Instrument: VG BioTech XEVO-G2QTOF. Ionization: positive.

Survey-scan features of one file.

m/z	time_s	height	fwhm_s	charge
117.933	32	2.2e2	3	-
149.932	32	1.8e2	3	-
107.953	32	1.1e2	6	-
128.967	32	1.0e2	2	-
186.982	33	1.7e2	3	-
145.925	33	1.7e2	3	-
169.978	33	2.3e2	2	-
258.881	33	1.5e2	2	-
143.958	34	2.8e2	12	-
171.995	35	2.2e2	2	-
107.949	35	2.1e2	4	-
154.970	35	1.3e2	3	-
145.955	36	1.4e2	3	-
159.973	36	1.1e2	3	-
171.150	36	1.0e2	3	-
147.930	36	1.2e2	2	-
96.962	36	1.1e2	4	-
156.968	36	1.8e2	7	-
171.990	37	1.5e2	4	-
159.968	38	2.1e2	5	-
139.962	39	1.6e2	8	-
97.967	40	1.6e2	2	-
163.941	40	3.0e2	9	-
143.963	40	1.3e2	2	-
145.928	40	1.9e2	5	-
184.988	40	1.6e2	4	-
117.932	40	1.5e2	4	-
140.996	41	1.1e2	5	-
171.994	41	1.5e2	1	-
142.961	41	1.4e2	8	-
117.936	41	2.1e2	8	-
182.966	41	1.2e2	2	-
118.939	42	1.2e2	2	-
97.971	42	1.4e2	1	-
123.041	44	1.9e2	4	-
158.010	45	3.9e2	6	-
88.990	45	3.9e2	4	-
413.873	45	3.8e2	3	-
87.994	45	3.8e2	4	-
113.006	45	1.5e2	4	-
83.014	45	1.2e2	4	-
131.034	53	1.9e2	16	-
109.027	57	4.2e2	7	-
306.001	57	4.1e2	4	-
106.050	57	3.8e2	8	-
83.049	57	3.6e2	3	-
441.101	57	3.3e2	6	-
173.022	57	3.2e2	5	-
491.171	57	2.4e2	7	-
175.061	57	2.1e2	5	-
171.028	57	2.1e2	8	-
133.050	57	2.0e2	3	-
87.043	57	1.8e2	7	-
186.077	57	1.6e2	7	-
168.069	57	1.6e2	6	-
495.018	58	4.1e2	8	-
143.034	58	4.1e2	13	-
95.013	58	4.1e2	5	-
545.133	58	4.0e2	6	-
124.039	58	3.4e2	8	-
158.116	58	2.7e2	6	-
351.063	58	2.6e2	10	-
225.015	58	2.6e2	5	-
187.002	58	2.4e2	6	-
174.041	58	2.2e2	5	-
140.994	58	2.0e2	5	-
161.044	58	1.9e2	16	-
223.059	58	1.2e2	5	-
130.085	59	2.6e2	8	-
836.127	59	2.2e2	4	-
150.076	59	2.2e2	11	-
113.023	59	1.8e2	7	-
482.106	59	1.8e2	5	-
463.064	59	1.6e2	8	-
146.048	59	1.6e2	6	-
380.006	59	1.2e2	9	-
120.078	59	1.1e2	10	-
517.008	60	4.1e2	4	-
495.001	60	3.4e2	5	-
381.010	60	1.4e2	7	-
605.024	61	1.5e2	10	-
175.027	61	1.5e2	11	-
346.043	61	2.8e2	6	-
216.967	61	1.4e2	9	-
368.011	61	1.0e2	5	-
176.092	63	2.1e2	7	-
394.991	63	1.8e2	8	-
172.986	63	1.4e2	6	-
349.990	63	1.2e2	6	-
278.036	63	1.2e2	5	-
71.013	63	1.1e2	11	-
332.558	64	1.2e2	8	-
333.968	65	2.0e2	3	-
159.942	65	1.2e2	5	-
277.939	65	4.2e2	5	-
172.059	65	3.5e2	12	-
275.978	65	2.4e2	5	-
293.007	65	1.6e2	7	-
229.950	65	1.1e2	5	-
286.916	66	4.0e2	9	-
